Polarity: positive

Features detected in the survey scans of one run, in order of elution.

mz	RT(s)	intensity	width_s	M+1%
155.005	441	1.7e1	8	-
130.966	442	3.8e1	46	-
159.966	444	1.8e1	9	-
189.928	444	1.8e1	28	-
126.963	444	1.5e1	8	-
139.989	445	4.4e1	22	-
103.962	445	1.4e1	22	-
244.893	445	1.3e1	7	-
161.966	445	1.1e1	14	-
102.008	445	9.2e0	6	-
171.152	445	9.1e0	11	-
142.987	446	2.8e1	18	-
109.968	447	1.9e1	22	-
281.046	447	1.4e1	9	-
100.615	447	5.1e0	7	-
297.078	448	2.4e1	10	-
156.994	448	1.4e1	9	-
165.980	448	8.1e0	8	-
149.023	448	6.2e0	9	-
108.906	448	6.1e0	7	-
211.429	449	1.0e1	19	-
245.877	449	9.1e0	8	-
100.225	449	8.1e0	12	-
100.272	449	6.1e0	10	-
149.932	450	1.4e1	5	-
171.145	450	1.0e1	8	-
111.972	450	1.0e1	8	-
261.848	451	8.5e0	13	-
155.003	452	2.0e1	21	-
236.930	452	8.8e0	9	-
304.862	453	1.8e1	8	-
102.966	453	1.1e1	7	-
100.851	453	6.1e0	10	-
439.752	453	4.1e0	9	-
114.968	454	4.3e1	5	-
241.881	454	1.6e1	4	-
116.971	454	1.6e1	12	-
119.956	454	1.5e1	7	-
223.988	454	1.2e1	15	-
106.908	455	8.1e0	8	-
109.514	455	7.1e0	7	-
178.990	456	3.3e1	39	-
185.921	456	2.2e1	12	-
111.521	456	1.7e1	3	-
145.926	456	1.6e1	7	-
391.276	456	1.2e1	10	-
306.887	456	1.1e1	6	-
179.069	456	1.0e1	16	-
184.925	457	3.0e1	10	-
304.846	457	1.5e1	11	-
661.254	457	6.1e0	7	-
187.926	458	3.6e1	8	-
100.959	458	2.8e1	14	-
161.968	458	1.2e1	8	-
313.909	458	1.1e1	4	-
154.969	459	3.5e1	9	-
298.082	459	7.1e0	10	-
153.957	460	1.8e1	8	-
144.960	460	1.0e1	9	-
142.991	461	3.0e1	50	-
119.960	461	2.1e1	6	-
268.893	461	8.1e0	11	-
102.506	462	2.1e1	11	-
110.952	462	9.5e0	12	-
133.928	462	6.1e0	13	-
243.883	463	3.0e1	53	-
181.925	463	2.8e1	19	-
185.986	463	2.2e1	35	-
242.882	463	8.1e0	12	-
102.960	463	8.0e0	5	-
261.893	463	5.8e0	8	-
391.289	464	1.7e1	13	-
223.991	464	1.2e1	8	-
100.782	464	5.3e0	6	-
295.879	465	1.0e1	8	-
159.965	466	1.7e1	21	-
252.856	466	1.2e1	7	-
126.966	467	1.4e1	7	-
154.965	469	3.6e1	39	-
111.520	469	1.1e1	4	-
102.508	470	1.7e1	9	-
146.960	470	9.8e0	10	-
171.147	470	8.1e0	10	-
298.085	470	5.1e0	12	-
100.312	471	1.0e1	8	-
100.955	472	2.3e1	19	-
149.929	472	2.3e1	9	-
119.956	472	2.2e1	16	-
125.964	473	4.4e1	109	-
135.970	473	3.0e1	55	-
116.968	473	1.8e1	8	-
185.922	475	2.2e1	12	-
195.993	475	6.1e0	13	-
100.639	475	5.1e0	7	-
112.516	476	1.4e1	5	-
130.966	477	3.7e1	83	-
108.910	477	8.1e0	13	-
117.932	479	1.2e1	10	-
111.968	479	1.2e1	12	-
161.967	479	8.1e0	8	-
